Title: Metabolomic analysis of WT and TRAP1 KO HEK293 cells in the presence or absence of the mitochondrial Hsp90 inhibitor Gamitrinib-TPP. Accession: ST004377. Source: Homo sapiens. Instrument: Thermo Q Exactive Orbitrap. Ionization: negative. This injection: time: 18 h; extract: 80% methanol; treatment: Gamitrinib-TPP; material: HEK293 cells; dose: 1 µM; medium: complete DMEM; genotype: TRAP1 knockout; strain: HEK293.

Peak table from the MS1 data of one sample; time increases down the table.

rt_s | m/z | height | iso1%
970 | 194.902 | 7.6e4 | -
970 | 170.997 | 6.9e4 | -
970 | 234.872 | 6.2e4 | -
970 | 300.001 | 5.5e4 | -
970 | 175.025 | 3.8e4 | -
970 | 194.915 | 2.7e4 | -
971 | 202.943 | 3.3e4 | -
971 | 220.887 | 2.8e4 | -
971 | 111.031 | 2.5e4 | -
971 | 318.848 | 2.4e4 | -
971 | 164.957 | 2.4e4 | -
972 | 402.995 | 5.0e4 | -
972 | 601.012 | 4.9e4 | -
972 | 622.997 | 3.4e4 | -
974 | 376.100 | 6.0e4 | -
974 | 82.030 | 3.0e4 | -
975 | 170.046 | 1.0e5 | -
975 | 168.030 | 3.5e4 | -
975 | 82.066 | 3.3e4 | -
976 | 160.044 | 4.8e4 | -
977 | 126.056 | 1.8e5 | -
977 | 356.862 | 2.8e4 | -
977 | 156.013 | 2.5e4 | -
979 | 230.013 | 7.4e4 | -
979 | 140.995 | 3.1e4 | -
979 | 254.883 | 2.6e4 | -
980 | 206.030 | 5.4e4 | -
980 | 117.031 | 2.9e4 | -
981 | 321.060 | 6.3e4 | -
981 | 270.006 | 3.7e4 | -
981 | 145.104 | 2.9e4 | -
981 | 191.029 | 2.5e4 | -
981 | 172.966 | 2.5e4 | -
981 | 172.970 | 2.4e4 | -
981 | 156.925 | 2.4e4 | -
983 | 241.086 | 1.9e5 | -
983 | 185.091 | 3.3e4 | -
984 | 237.125 | 7.9e4 | -
984 | 135.031 | 4.0e4 | -
984 | 362.085 | 2.9e4 | -
984 | 131.091 | 2.9e4 | -
984 | 352.938 | 2.6e4 | -
984 | 140.047 | 2.4e4 | -
985 | 385.975 | 2.5e4 | -
987 | 203.057 | 6.7e4 | -
987 | 309.105 | 6.5e4 | -
987 | 243.075 | 6.2e4 | -
987 | 391.108 | 2.6e4 | -
987 | 173.057 | 2.5e4 | -
988 | 320.063 | 9.0e4 | -
989 | 347.060 | 8.6e4 | -
989 | 145.092 | 3.3e4 | -
989 | 154.997 | 3.1e4 | -
989 | 429.064 | 2.6e4 | -
991 | 227.102 | 4.1e5 | 10
991 | 265.057 | 1.6e5 | -
991 | 287.912 | 4.2e4 | -
991 | 141.013 | 2.9e4 | -
991 | 369.042 | 2.8e4 | -
991 | 160.062 | 2.6e4 | -
991 | 293.998 | 2.5e4 | -
992 | 154.948 | 3.4e5 | -
992 | 286.912 | 2.4e5 | -
992 | 235.954 | 1.6e5 | -
992 | 288.909 | 1.2e5 | -
992 | 313.186 | 1.1e5 | -
992 | 397.041 | 7.5e4 | -
992 | 385.016 | 5.2e4 | -
992 | 313.931 | 4.2e4 | -
992 | 134.895 | 3.3e4 | -
992 | 364.889 | 3.2e4 | -
992 | 197.903 | 3.1e4 | -
992 | 135.031 | 3.0e4 | -
992 | 95.980 | 2.6e4 | -
993 | 209.934 | 1.4e5 | -
995 | 212.929 | 3.2e4 | -
995 | 146.096 | 2.9e4 | -
996 | 155.009 | 3.0e4 | -
997 | 194.915 | 3.0e4 | -
997 | 129.970 | 2.7e4 | -
997 | 292.017 | 2.5e4 | -
1000 | 71.014 | 2.8e4 | -
1001 | 156.944 | 2.9e4 | -
1001 | 119.039 | 2.7e4 | -
1003 | 155.947 | 3.7e4 | -
1004 | 370.869 | 7.5e4 | -
1004 | 172.965 | 2.9e4 | -
1005 | 151.061 | 4.6e4 | -
1006 | 211.931 | 4.8e4 | -
1006 | 141.011 | 3.9e4 | -
1006 | 314.888 | 2.8e4 | -
1006 | 349.912 | 2.4e4 | -
1009 | 135.032 | 4.9e4 | -
1009 | 173.082 | 3.7e4 | -
1009 | 162.956 | 2.5e4 | -
1009 | 234.983 | 2.4e4 | -
1010 | 132.954 | 3.5e4 | -
1010 | 203.023 | 2.9e4 | -
1010 | 254.929 | 2.5e4 | -
1012 | 332.899 | 3.6e4 | -
